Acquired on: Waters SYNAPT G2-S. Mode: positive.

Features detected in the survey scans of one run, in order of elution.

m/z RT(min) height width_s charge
443.192 10.81 4.4e2 3 -
577.241 10.81 6.1e2 7 1
435.177 10.81 5.3e2 3 -
309.002 10.81 4.7e2 3 -
124.085 10.85 4.4e2 2 -
351.154 10.85 4.6e2 5 -
111.091 10.85 4.4e2 5 -
577.247 10.86 4.8e2 7 -
630.271 10.87 7.1e2 10 -
501.195 10.88 4.7e2 2 -
296.103 10.88 4.7e2 2 -
452.201 10.88 4.4e2 5 -
400.133 10.88 5.3e2 7 -
329.097 10.89 6.5e2 1 -
761.205 10.89 6.2e2 13 -
368.175 10.89 4.9e2 15 -
329.101 10.89 7.1e2 4 -
610.177 10.89 4.4e2 3 -
557.213 10.89 5.0e2 4 -
206.991 10.90 4.9e2 6 -
480.214 10.90 4.8e2 2 -
292.117 10.90 4.1e2 1 -
182.956 10.90 4.9e2 2 -
560.219 10.90 4.1e2 16 -
835.224 10.90 7.3e2 10 -
572.222 10.90 6.0e2 1 -
297.139 10.90 4.6e2 4 -
338.138 10.90 4.5e2 1 -
557.219 10.91 6.0e2 5 -
280.092 10.91 4.6e2 10 -
444.169 10.92 6.5e2 3 -
349.324 10.92 4.2e2 5 -
246.075 10.92 4.1e2 39 -
271.125 10.92 4.3e2 5 -
983.258 10.93 4.9e2 3 -
227.107 10.93 4.4e2 2 -
416.143 10.93 4.2e2 2 -
415.164 10.93 5.1e2 1 -
556.229 10.94 5.4e2 4 -
910.239 10.94 4.3e2 4 -
674.312 10.95 4.7e2 3 -
452.197 10.95 4.3e2 4 -
378.162 10.95 4.2e2 3 -
262.146 10.96 7.5e2 11 -
517.164 10.96 6.9e2 7 -
435.180 10.96 6.1e2 2 -
252.119 10.96 5.0e2 1 -
599.228 10.96 4.6e2 9 -
485.197 10.96 5.9e2 4 -
466.229 10.96 5.4e2 5 -
503.204 10.96 4.5e2 3 -
359.118 10.97 5.9e2 8 -
560.231 10.97 5.1e2 2 -
752.227 10.97 4.6e2 6 -
236.088 10.97 4.4e2 12 -
453.183 10.97 4.3e2 8 -
260.089 10.97 4.2e2 3 -
268.294 10.97 6.6e2 3 -
659.236 10.97 4.2e2 1 -
834.214 10.97 5.5e2 2 -
184.991 10.97 5.3e2 12 -
767.386 10.97 5.1e2 3 -
275.089 10.98 5.2e2 3 -
533.237 10.98 4.2e2 9 -
409.172 10.98 4.6e2 5 -
328.116 10.98 4.3e2 11 -
374.137 10.99 4.6e2 5 -
981.269 10.99 5.8e2 11 -
270.141 10.99 5.6e2 3 -
554.282 10.99 5.3e2 7 -
241.266 10.99 4.4e2 6 -
630.269 10.99 7.8e2 4 -
439.135 10.99 5.1e2 3 -
430.153 11.00 8.3e2 6 -
444.168 11.00 4.5e2 4 -
630.275 11.01 7.4e2 4 -
434.190 11.01 4.6e2 8 -
278.098 11.01 4.4e2 2 -
556.239 11.01 8.4e2 1 -
489.200 11.01 7.6e2 1 -
415.164 11.01 4.4e2 8 -
286.305 11.01 4.2e2 6 -
418.146 11.01 4.1e2 17 -
836.227 11.02 5.3e2 2 -
533.221 11.02 4.2e2 4 -
907.250 11.02 8.3e2 8 -
471.171 11.02 5.5e2 16 -
435.179 11.02 5.1e2 2 -
374.334 11.02 4.2e2 15 -
262.150 11.03 5.5e2 3 -
412.212 11.03 5.5e2 2 -
378.159 11.03 5.5e2 2 -
430.157 11.04 5.9e2 2 -
835.231 11.04 5.3e2 6 -
551.248 11.04 4.6e2 6 -
503.207 11.04 4.3e2 5 -
400.140 11.05 6.4e2 5 -
674.305 11.05 6.7e2 16 -
980.247 11.05 4.8e2 2 -
505.224 11.05 4.5e2 8 -
453.182 11.05 4.4e2 5 -
241.268 11.05 5.4e2 4 -
515.206 11.05 5.3e2 11 -
397.137 11.05 5.1e2 4 -
359.118 11.06 8.0e2 10 -
280.110 11.06 5.1e2 3 -
631.269 11.06 4.3e2 10 -
486.177 11.06 5.6e2 4 -
489.194 11.06 4.9e2 5 -
560.236 11.06 4.7e2 6 -
723.357 11.10 4.3e2 7 -
483.247 11.11 5.5e2 9 -
98.974 11.11 4.6e2 16 -
391.155 11.11 4.3e2 4 -
416.150 11.12 6.1e2 26 -
364.134 11.12 5.4e2 6 -
834.234 11.12 6.5e2 6 -
741.364 11.12 4.1e2 8 -
487.499 11.13 7.1e2 17 -
329.099 11.13 6.5e2 9 -
361.137 11.13 6.5e2 6 -
557.222 11.13 5.8e2 5 -
252.119 11.13 4.5e2 9 -
835.223 11.14 6.6e2 4 -
368.174 11.14 5.7e2 5 -
696.351 11.14 5.5e2 1 -
576.262 11.14 4.3e2 9 -
433.160 11.14 5.9e2 1 -
595.255 11.14 4.5e2 12 -
444.172 11.15 8.1e2 9 1
557.215 11.15 7.1e2 1 -
170.975 11.15 5.6e2 6 -
378.157 11.15 5.3e2 2 -
359.115 11.15 5.8e2 3 -
615.199 11.15 4.4e2 1 -
687.194 11.15 4.4e2 1 -
432.174 11.16 7.5e2 3 -
234.094 11.16 6.8e2 4 -
643.257 11.16 5.5e2 8 -
375.091 11.16 5.4e2 2 -
374.336 11.16 4.1e2 15 -
588.198 11.16 6.6e2 2 -
687.188 11.16 4.6e2 4 -
696.352 11.16 4.3e2 2 -
356.110 11.17 7.3e2 6 -
462.196 11.17 7.0e2 3 1
452.198 11.17 6.2e2 9 -
466.218 11.17 5.7e2 2 -
309.003 11.17 5.7e2 4 -
405.161 11.17 5.7e2 4 -
241.267 11.17 5.3e2 5 -
471.175 11.17 4.4e2 5 -
767.391 11.17 6.5e2 8 1
364.139 11.17 6.2e2 4 -
433.157 11.17 6.2e2 2 -
907.253 11.17 5.9e2 2 -
324.149 11.17 5.8e2 2 -
745.335 11.17 4.1e2 3 -
752.222 11.17 6.3e2 17 -
416.145 11.17 4.3e2 8 -
180.996 11.17 4.3e2 14 -
686.191 11.18 8.3e2 4 -
510.246 11.18 4.6e2 3 -
489.183 11.18 5.8e2 2 -
261.075 11.18 4.3e2 3 -
908.241 11.19 8.5e2 17 1
359.118 11.19 6.4e2 5 -
550.250 11.19 5.1e2 3 -
461.203 11.19 7.7e2 3 -
208.093 11.19 7.5e2 8 -
701.302 11.21 5.5e2 12 -
462.184 11.21 6.3e2 12 -
409.175 11.21 6.2e2 8 -
551.248 11.21 4.2e2 1 -
674.304 11.22 5.9e2 8 -
362.367 11.22 4.6e2 2 -
559.240 11.23 4.8e2 5 -
359.116 11.24 7.1e2 7 -
214.251 11.24 7.8e2 5 -
433.156 11.24 7.0e2 6 -
768.391 11.24 4.2e2 5 -
466.220 11.25 6.8e2 2 -
630.262 11.25 5.3e2 5 -
443.193 11.25 4.5e2 5 -
648.279 11.25 5.0e2 15 -
187.142 11.25 4.7e2 2 -
745.343 11.25 4.1e2 5 -
909.241 11.26 5.6e2 14 -
378.160 11.26 5.1e2 6 -
599.226 11.26 4.8e2 2 -
686.185 11.26 7.8e2 5 -
501.184 11.26 6.3e2 2 -
505.225 11.26 5.7e2 5 -
489.199 11.26 4.4e2 4 -
480.212 11.27 6.3e2 8 -
434.191 11.27 5.4e2 7 -
611.173 11.27 4.5e2 4 -
595.253 11.27 4.4e2 5 -
517.168 11.27 4.7e2 2 -
338.140 11.27 4.7e2 1 -
674.308 11.27 6.6e2 7 -
767.390 11.27 6.4e2 8 -
400.136 11.27 6.3e2 5 -
610.178 11.27 5.6e2 1 -
982.258 11.27 5.3e2 4 -
182.956 11.27 4.6e2 6 -
503.205 11.27 4.1e2 4 -
772.345 11.28 5.2e2 2 -
761.205 11.28 8.2e2 4 -
981.258 11.28 4.9e2 3 -
277.115 11.28 4.2e2 13 -
751.225 11.29 7.5e2 2 -
375.092 11.29 5.6e2 7 -
329.098 11.29 4.5e2 2 -
556.228 11.29 5.1e2 5 -
560.234 11.30 6.4e2 3 -
149.025 11.30 5.4e2 1 -
432.168 11.30 7.2e2 2 -
515.207 11.30 5.7e2 3 -
328.116 11.30 5.1e2 3 -
551.256 11.30 4.4e2 1 -
324.147 11.31 7.6e2 8 -
556.235 11.31 5.9e2 18 -
252.119 11.31 4.7e2 2 -
345.083 11.31 4.2e2 5 -
444.172 11.31 8.1e2 16 -
486.187 11.31 4.3e2 6 -
417.161 11.31 8.5e2 10 -
391.152 11.31 5.7e2 3 -
275.096 11.31 5.2e2 1 -
439.212 11.31 4.6e2 4 -
523.234 11.31 4.5e2 2 -
180.100 11.32 7.1e2 5 -
560.219 11.32 4.7e2 2 -
502.195 11.32 4.3e2 3 -
516.235 11.32 4.2e2 5 -
326.373 11.33 6.7e2 13 -
453.182 11.35 4.6e2 5 -
462.175 11.35 4.4e2 5 -
272.090 11.36 4.6e2 14 -
506.214 11.36 4.2e2 1 -
412.211 11.36 4.2e2 5 -
835.228 11.36 5.2e2 7 -
275.090 11.36 4.7e2 5 -
520.228 11.36 4.1e2 5 -
348.065 11.37 5.7e2 6 -
524.219 11.38 5.5e2 10 -
416.150 11.38 5.1e2 4 -
303.102 11.38 4.5e2 9 -
768.108 11.38 5.0e2 6 -
982.258 11.38 5.0e2 1 -
329.098 11.38 4.6e2 8 -
304.081 11.38 4.1e2 3 -
572.226 11.39 7.9e2 3 -
462.201 11.39 4.6e2 6 -
275.101 11.39 4.4e2 5 -
200.088 11.39 4.2e2 10 -
359.119 11.39 7.6e2 3 -
981.265 11.39 4.9e2 6 -
236.087 11.39 5.4e2 2 -
430.146 11.39 4.2e2 4 -
550.245 11.40 7.0e2 3 -
610.175 11.40 6.4e2 6 -
518.166 11.40 4.4e2 6 -
908.254 11.40 4.3e2 2 -
983.261 11.40 4.2e2 4 -
908.236 11.41 8.6e2 2 -
517.163 11.41 7.2e2 21 -
183.082 11.41 4.3e2 7 -
501.185 11.41 4.2e2 2 -
374.140 11.41 4.7e2 7 -
296.291 11.41 4.2e2 6 -
537.262 11.42 4.9e2 4 -
280.093 11.43 6.2e2 3 -
59.059 11.43 5.6e2 3 -
487.499 11.43 7.4e2 7 -
285.331 11.43 4.6e2 8 -
488.190 11.43 4.7e2 2 -
400.137 11.43 4.3e2 4 -
981.263 11.44 5.9e2 7 -
396.192 11.44 4.5e2 6 -
537.259 11.45 5.0e2 7 -
186.055 11.45 8.1e2 10 -
286.305 11.45 4.8e2 5 -
907.233 11.46 4.6e2 3 -
284.330 11.46 7.3e2 2 -
374.335 11.46 4.9e2 6 -
262.147 11.46 4.6e2 2 -
234.093 11.47 4.8e2 4 -
163.039 11.47 4.4e2 6 -
230.246 11.47 4.3e2 4 -
908.249 11.47 7.1e2 2 1
439.212 11.47 4.8e2 3 -
684.200 11.47 7.1e2 2 -
487.500 11.48 7.3e2 2 -
564.260 11.48 4.5e2 7 -
630.274 11.49 5.7e2 2 -
296.289 11.49 4.3e2 3 -
980.258 11.49 6.3e2 5 -
982.259 11.50 6.2e2 11 -
488.194 11.51 6.5e2 2 1
409.175 11.51 6.2e2 3 -
462.200 11.51 4.4e2 3 -
467.225 11.52 4.3e2 6 -
487.496 11.52 6.8e2 3 -
242.283 11.52 4.3e2 5 -
329.100 11.53 5.1e2 7 -
610.182 11.54 4.2e2 2 -
446.128 11.54 7.9e2 3 -
375.092 11.54 6.5e2 8 -
909.242 11.54 4.3e2 9 -
572.225 11.55 6.7e2 5 -
241.268 11.55 4.9e2 6 -
183.082 11.55 4.4e2 7 -
359.121 11.55 5.7e2 4 -
434.191 11.55 4.4e2 9 -
517.166 11.55 4.9e2 4 -
611.173 11.55 4.7e2 4 -
361.136 11.57 5.4e2 3 -
551.255 11.57 5.0e2 6 -
184.991 11.57 4.9e2 1 -
515.206 11.57 6.8e2 8 -
416.149 11.57 6.0e2 4 -
674.311 11.58 5.5e2 5 -
352.209 11.58 4.2e2 16 -
834.230 11.60 7.6e2 7 -
576.261 11.61 5.2e2 6 -
838.423 11.61 4.8e2 6 -
272.091 11.62 4.7e2 12 -
405.164 11.62 4.6e2 4 -
156.960 11.63 6.1e2 11 -
452.197 11.63 4.6e2 8 -
557.217 11.63 7.2e2 7 -
324.148 11.63 6.8e2 6 -
374.138 11.63 6.2e2 2 -
556.236 11.63 5.9e2 10 -
625.319 11.63 4.1e2 8 -
430.151 11.64 8.2e2 8 -
400.135 11.64 6.0e2 7 -
433.154 11.64 5.3e2 5 -
588.202 11.64 4.3e2 5 -
674.307 11.65 7.9e2 9 -
351.149 11.65 6.7e2 10 -
517.163 11.65 5.9e2 6 -
444.167 11.65 5.8e2 3 -
701.309 11.65 6.6e2 8 -
524.218 11.65 5.8e2 4 1
159.045 11.65 4.8e2 4 -
588.198 11.65 4.2e2 5 -
577.245 11.66 8.0e2 3 -
745.342 11.66 4.9e2 9 -
254.117 11.66 4.9e2 8 -
462.183 11.66 7.6e2 1 -
170.975 11.66 5.8e2 10 -
439.215 11.66 5.2e2 5 -
359.118 11.66 6.5e2 9 -
551.247 11.66 4.6e2 3 -
714.295 11.67 4.6e2 11 -
631.266 11.67 4.5e2 10 -
236.089 11.67 4.2e2 12 -
368.176 11.67 4.2e2 7 -
659.236 11.67 4.7e2 5 -
397.136 11.67 4.7e2 15 -
533.214 11.67 4.2e2 1 -
686.185 11.68 5.7e2 2 -
486.182 11.68 4.6e2 3 -
772.341 11.68 4.5e2 8 -
599.224 11.68 4.4e2 4 -
230.245 11.68 4.3e2 9 -
270.141 11.68 4.1e2 14 -
214.248 11.68 6.8e2 3 -
324.142 11.68 7.8e2 1 -
533.223 11.69 5.0e2 3 -
462.200 11.69 4.5e2 8 -
184.990 11.69 4.4e2 8 -
505.225 11.69 5.5e2 2 -
907.245 11.70 8.4e2 8 -
485.198 11.70 6.4e2 8 -
551.251 11.70 5.2e2 9 -
489.201 11.70 4.9e2 6 -
649.285 11.70 4.3e2 2 -
346.124 11.71 7.8e2 2 -
621.281 11.71 4.8e2 7 -
307.124 11.71 8.4e2 11 -
320.111 11.71 6.2e2 6 -
648.281 11.71 5.7e2 6 -
489.185 11.71 5.6e2 5 -
524.215 11.71 5.0e2 6 -
374.136 11.71 4.2e2 6 -
412.212 11.72 4.9e2 12 -
559.227 11.72 7.6e2 3 -
433.157 11.72 6.0e2 9 -
268.296 11.72 4.9e2 6 -
493.229 11.72 4.5e2 2 -
534.227 11.72 4.4e2 2 -
505.232 11.72 4.4e2 1 -
324.144 11.72 6.6e2 2 -
483.247 11.72 4.2e2 7 -
643.263 11.73 7.1e2 5 -
701.306 11.73 6.8e2 1 -
